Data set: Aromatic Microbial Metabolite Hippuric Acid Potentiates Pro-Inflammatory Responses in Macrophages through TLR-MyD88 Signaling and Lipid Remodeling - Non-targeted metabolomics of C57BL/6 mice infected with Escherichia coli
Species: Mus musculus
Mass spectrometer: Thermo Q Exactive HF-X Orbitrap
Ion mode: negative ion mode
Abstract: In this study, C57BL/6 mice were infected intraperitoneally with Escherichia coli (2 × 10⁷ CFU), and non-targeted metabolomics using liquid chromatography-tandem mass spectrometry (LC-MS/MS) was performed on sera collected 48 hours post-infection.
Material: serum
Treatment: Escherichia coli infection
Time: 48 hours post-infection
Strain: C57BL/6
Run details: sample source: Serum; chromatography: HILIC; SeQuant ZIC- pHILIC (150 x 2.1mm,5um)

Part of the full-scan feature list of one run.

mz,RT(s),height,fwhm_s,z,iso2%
600.7882,949,2.6e5,6,-,-
637.7605,949,2.5e5,5,-,-
84.0091,951,4.1e6,10,-,-
664.7617,951,5.6e5,7,-,-
631.7750,951,4.3e5,6,-,-
770.7260,951,3.8e5,6,-,-
611.7790,951,3.7e5,7,-,-
172.9580,951,2.4e5,14,-,-
578.7927,951,2.3e5,8,-,-
717.7439,952,3.5e5,6,-,-
647.4401,952,3.1e5,8,-,-
680.7709,952,2.3e5,5,-,-
157.1234,953,1.5e6,34,-,-
121.0295,954,1.5e6,39,-,-
700.7621,954,5.5e5,19,-,-
256.9181,954,2.8e5,12,-,-
140.9656,954,2.7e5,18,-,-
797.7271,954,2.5e5,8,-,-
219.1756,955,3.8e6,56,-,-
643.4500,955,3.8e5,12,-,-
850.7086,955,2.1e5,10,-,-
86.9747,956,2.0e6,4,-,-
280.9212,956,1.1e6,29,-,-
162.9555,956,8.7e5,9,-,-
166.9550,956,8.5e5,4,-,-
171.1392,956,7.2e5,314,-,-
764.7395,956,4.2e5,27,-,-
166.9529,956,3.9e5,7,-,-
334.8832,956,3.6e5,6,-,-
714.0925,956,3.3e5,10,-,-
784.7365,956,2.9e5,13,-,-
736.0842,957,5.3e5,9,-,-
873.3801,958,3.8e5,18,-,-
256.9125,958,2.8e5,10,-,-
82.9744,958,2.6e5,4,-,-
246.9300,958,2.6e5,25,-,-
845.2249,958,2.2e5,6,-,-
386.8596,960,5.8e5,22,-,-
838.0584,960,5.6e5,9,-,-
162.9427,960,4.5e5,19,-,-
594.7975,960,3.4e5,16,-,-
454.8528,960,2.8e5,15,-,-
658.7759,961,8.1e5,22,-,-
303.9031,961,4.1e5,18,-,-
394.3656,961,3.9e5,19,-,-
208.9542,961,3.9e5,19,-,-
447.8484,961,3.4e5,4,-,-
188.9184,961,3.3e5,19,-,-
228.9433,961,3.2e5,20,-,-
241.9218,961,3.2e5,17,-,-
188.9244,961,2.4e5,6,-,-
84.0091,962,3.9e6,18,-,-
324.8852,962,3.0e6,25,-,-
287.8996,962,1.4e6,17,-,-
521.8237,962,1.3e6,16,-,-
860.0484,962,6.3e5,11,-,-
749.4143,962,5.2e5,11,-,-
895.3704,962,4.4e5,11,-,-
144.9788,962,4.0e5,11,-,-
754.4187,962,3.5e5,18,-,-
767.7503,962,3.5e5,8,-,-
447.3484,962,3.1e5,10,-,-
643.7976,962,2.5e5,11,-,-
124.0015,963,2.8e6,26,-,-
228.9251,963,1.6e6,12,-,-
877.7095,963,1.1e6,15,-,-
188.9331,963,1.0e6,7,-,-
719.2640,963,9.4e5,10,2,-
802.7377,963,8.2e5,15,-,-
686.2782,963,8.0e5,13,2,-
527.3308,963,5.8e5,12,2,-
146.9869,963,4.2e5,10,-,-
760.7544,963,3.7e5,18,-,-
374.3695,963,3.4e5,16,-,-
341.3835,963,3.0e5,21,-,-
746.7559,963,2.9e5,15,-,-
680.7704,963,2.6e5,7,-,-
153.2011,963,2.5e5,11,-,-
100.9832,963,2.5e5,8,-,-
364.8777,964,3.3e6,25,-,-
295.4055,964,2.7e6,15,-,-
86.9747,964,2.0e6,8,-,-
585.7972,964,1.5e6,13,-,-
605.7934,964,7.9e5,25,-,-
590.8155,964,7.9e5,15,-,-
642.7791,964,7.9e5,19,-,-
256.9270,964,7.9e5,15,-,-
744.7442,964,6.1e5,11,-,-
683.7761,964,4.7e5,13,-,-
678.7710,964,4.6e5,13,-,-
950.6874,964,4.5e5,6,-,-
144.9720,964,4.2e5,18,-,-
665.4409,964,4.2e5,24,-,-
627.7883,964,4.1e5,22,-,-
270.9427,964,4.1e5,17,-,-
185.9761,964,3.6e5,19,-,-
878.2108,964,3.2e5,9,-,-
174.9590,964,3.2e5,6,-,-
134.9731,964,3.0e5,20,-,-
80.9652,964,2.5e5,11,-,-
